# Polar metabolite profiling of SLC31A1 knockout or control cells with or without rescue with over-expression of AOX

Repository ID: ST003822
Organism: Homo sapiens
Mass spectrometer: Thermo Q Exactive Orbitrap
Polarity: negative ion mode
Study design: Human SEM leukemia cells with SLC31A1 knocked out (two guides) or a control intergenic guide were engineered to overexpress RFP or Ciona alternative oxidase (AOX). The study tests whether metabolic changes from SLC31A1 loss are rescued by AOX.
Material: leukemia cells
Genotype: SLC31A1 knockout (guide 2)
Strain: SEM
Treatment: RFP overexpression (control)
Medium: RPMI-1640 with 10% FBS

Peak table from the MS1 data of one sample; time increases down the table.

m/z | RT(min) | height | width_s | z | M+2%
276.988 | 11.83 | 5.4e5 | 3 | - | -
407.029 | 11.83 | 5.3e5 | 3 | - | -
458.904 | 11.83 | 3.9e5 | 5 | - | -
391.033 | 11.83 | 3.9e5 | 3 | - | -
362.052 | 11.83 | 3.5e5 | 3 | - | -
380.055 | 11.83 | 3.2e5 | 3 | - | -
353.055 | 11.83 | 2.9e5 | 5 | - | -
426.023 | 11.83 | 2.7e5 | 3 | - | -
362.085 | 11.83 | 2.7e5 | 11 | - | -
350.042 | 11.83 | 2.5e5 | 9 | - | -
485.060 | 11.83 | 2.5e5 | 6 | - | -
393.049 | 11.83 | 2.4e5 | 3 | - | -
235.027 | 11.83 | 2.2e5 | 3 | - | -
460.902 | 11.83 | 2.0e5 | 6 | - | -
495.081 | 11.83 | 1.1e5 | 4 | - | -
559.099 | 11.83 | 1.1e5 | 6 | - | -
300.037 | 11.83 | 1.1e5 | 17 | - | -
273.006 | 11.83 | 1.0e5 | 6 | - | -
275.015 | 11.83 | 9.0e4 | 6 | - | -
539.070 | 11.83 | 8.8e4 | 6 | - | -
537.054 | 11.83 | 8.7e4 | 6 | - | -
527.069 | 11.83 | 8.6e4 | 5 | - | -
390.038 | 11.83 | 8.3e4 | 6 | - | -
254.992 | 11.83 | 7.8e4 | 6 | - | -
197.977 | 11.84 | 1.3e6 | 12 | - | -
197.995 | 11.84 | 8.4e5 | 11 | - | -
154.997 | 11.84 | 6.9e5 | 17 | - | -
125.995 | 11.84 | 5.8e5 | 20 | - | -
244.047 | 11.84 | 4.7e5 | 12 | - | -
212.990 | 11.84 | 2.9e5 | 17 | - | -
219.969 | 11.84 | 2.7e5 | 23 | - | -
123.994 | 11.84 | 2.0e5 | 9 | - | -
119.035 | 11.84 | 1.8e5 | 83 | - | -
161.036 | 11.84 | 1.6e5 | 28 | - | -
290.968 | 11.84 | 1.6e5 | 9 | - | -
235.010 | 11.84 | 1.3e5 | 4 | - | -
347.062 | 11.84 | 1.2e5 | 29 | - | -
185.987 | 11.84 | 1.2e5 | 5 | - | -
112.012 | 11.84 | 1.1e5 | 17 | - | -
172.958 | 11.84 | 1.1e5 | 21 | - | -
419.085 | 11.84 | 1.0e5 | 16 | - | -
157.087 | 11.84 | 1.0e5 | 23 | - | -
449.093 | 11.84 | 9.2e4 | 8 | - | -
153.020 | 11.84 | 9.0e4 | 6 | - | -
152.036 | 11.84 | 8.5e4 | 14 | - | -
413.095 | 11.84 | 8.0e4 | 9 | - | -
441.090 | 11.84 | 7.9e4 | 7 | - | -
215.020 | 11.84 | 7.7e4 | 15 | - | -
136.994 | 11.86 | 1.3e6 | 17 | - | -
197.995 | 11.86 | 1.3e6 | 15 | - | -
135.986 | 11.86 | 8.0e5 | 18 | - | -
125.007 | 11.86 | 7.2e5 | 17 | - | -
108.000 | 11.86 | 6.6e5 | 17 | - | -
108.992 | 11.86 | 5.2e5 | 17 | - | -
156.996 | 11.86 | 3.6e5 | 17 | - | -
139.994 | 11.86 | 2.9e5 | 17 | - | -
138.986 | 11.86 | 2.8e5 | 18 | - | -
351.058 | 11.86 | 2.2e5 | 14 | - | -
109.007 | 11.86 | 1.7e5 | 17 | - | -
201.982 | 11.86 | 1.7e5 | 31 | - | -
286.920 | 11.86 | 1.3e5 | 26 | - | -
463.987 | 11.86 | 1.3e5 | 16 | - | -
87.045 | 11.86 | 1.2e5 | 31 | - | -
126.986 | 11.86 | 1.2e5 | 14 | - | -
143.072 | 11.86 | 1.0e5 | 32 | - | -
504.931 | 11.86 | 9.6e4 | 12 | - | -
448.078 | 11.86 | 9.3e4 | 23 | - | -
242.177 | 11.86 | 8.8e4 | 5 | - | -
367.008 | 11.86 | 8.7e4 | 3 | - | -
584.121 | 11.86 | 7.8e4 | 3 | - | -
423.080 | 11.88 | 1.1e5 | 18 | - | -
168.984 | 11.89 | 3.2e5 | 18 | - | -
154.994 | 11.89 | 3.2e5 | 14 | - | -
107.991 | 11.89 | 3.2e5 | 18 | - | -
154.985 | 11.89 | 2.7e5 | 17 | - | -
193.024 | 11.89 | 1.8e5 | 15 | - | -
110.000 | 11.89 | 1.2e5 | 15 | - | -
277.145 | 11.89 | 1.2e5 | 13 | - | -
150.002 | 11.89 | 1.1e5 | 83 | - | -
302.998 | 11.89 | 9.3e4 | 5 | - | -
322.972 | 11.89 | 8.5e4 | 5 | - | -
233.155 | 11.89 | 8.1e4 | 5 | - | -
207.015 | 11.91 | 1.0e6 | 15 | - | -
151.994 | 11.91 | 9.6e5 | 18 | - | -
200.986 | 11.91 | 7.8e5 | 17 | - | -
110.991 | 11.91 | 7.7e5 | 18 | - | -
197.913 | 11.91 | 5.6e5 | 17 | - | -
124.994 | 11.91 | 5.4e5 | 17 | - | -
197.971 | 11.91 | 3.3e5 | 14 | - | -
197.957 | 11.91 | 2.5e5 | 6 | - | -
96.004 | 11.91 | 1.9e5 | 15 | - | -
164.018 | 11.91 | 1.6e5 | 18 | - | -
294.994 | 11.91 | 1.5e5 | 19 | - | -
309.965 | 11.91 | 1.2e5 | 16 | - | -
171.103 | 11.91 | 1.1e5 | 350 | - | -
461.095 | 11.91 | 1.0e5 | 47 | - | -
351.012 | 11.91 | 9.2e4 | 6 | - | -
269.015 | 11.91 | 7.6e4 | 6 | - | -
198.986 | 11.94 | 8.8e5 | 11 | - | -
156.004 | 11.94 | 1.8e5 | 14 | - | -
